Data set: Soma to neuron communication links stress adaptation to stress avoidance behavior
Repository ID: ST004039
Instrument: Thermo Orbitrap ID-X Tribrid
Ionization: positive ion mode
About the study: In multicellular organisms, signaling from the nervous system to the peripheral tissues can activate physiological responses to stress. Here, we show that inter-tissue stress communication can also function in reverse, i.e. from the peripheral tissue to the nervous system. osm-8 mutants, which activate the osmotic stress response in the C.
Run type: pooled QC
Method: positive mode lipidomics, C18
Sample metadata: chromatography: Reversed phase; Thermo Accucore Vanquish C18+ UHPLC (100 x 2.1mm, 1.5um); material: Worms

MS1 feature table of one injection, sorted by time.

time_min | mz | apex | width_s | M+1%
4.85 | 816.5746 | 5.9e5 | 24 | 47
4.85 | 709.4544 | 4.6e5 | 6 | -
4.85 | 708.9531 | 3.1e5 | 6 | -
4.85 | 341.1569 | 3.0e5 | 20 | -
4.85 | 820.5113 | 2.4e5 | 9 | -
4.85 | 441.2094 | 2.3e5 | 15 | -
4.85 | 345.1519 | 2.1e5 | 12 | -
4.85 | 1416.8994 | 1.9e5 | 6 | 115
4.85 | 297.2788 | 1.8e5 | 6 | -
4.85 | 439.2298 | 1.6e5 | 21 | -
4.85 | 433.2543 | 1.6e5 | 30 | -
4.85 | 413.1781 | 1.6e5 | 9 | -
4.85 | 506.2957 | 1.6e5 | 157 | -
4.85 | 430.2434 | 1.5e5 | 134 | -
4.85 | 396.2227 | 1.5e5 | 173 | -
4.88 | 832.5696 | 1.0e6 | 12 | 48
4.88 | 1183.7128 | 8.7e5 | 8 | 70
4.88 | 592.3597 | 6.1e5 | 8 | 87
4.88 | 436.2540 | 3.4e5 | 315 | -
4.88 | 385.1832 | 3.0e5 | 18 | -
4.88 | 397.1832 | 2.8e5 | 17 | -
4.88 | 295.1151 | 2.7e5 | 15 | -
4.88 | 449.3374 | 2.7e5 | 38 | 32
4.88 | 339.1413 | 2.7e5 | 15 | -
4.88 | 425.2145 | 2.4e5 | 12 | -
4.88 | 399.1988 | 2.3e5 | 15 | -
4.88 | 357.1519 | 2.3e5 | 15 | -
4.88 | 353.1569 | 2.1e5 | 12 | -
4.88 | 462.2695 | 2.1e5 | 301 | -
4.88 | 455.2250 | 2.1e5 | 14 | -
4.88 | 443.2251 | 2.0e5 | 18 | -
4.88 | 762.5278 | 2.0e5 | 18 | 53
4.88 | 459.2200 | 2.0e5 | 9 | -
4.88 | 454.2645 | 1.9e5 | 87 | -
4.88 | 403.1937 | 1.8e5 | 14 | -
4.88 | 323.1464 | 1.8e5 | 61 | -
4.88 | 355.1727 | 1.8e5 | 14 | -
4.88 | 410.2383 | 1.7e5 | 120 | -
4.88 | 369.1883 | 1.7e5 | 33 | -
4.88 | 803.5423 | 1.6e5 | 17 | 64
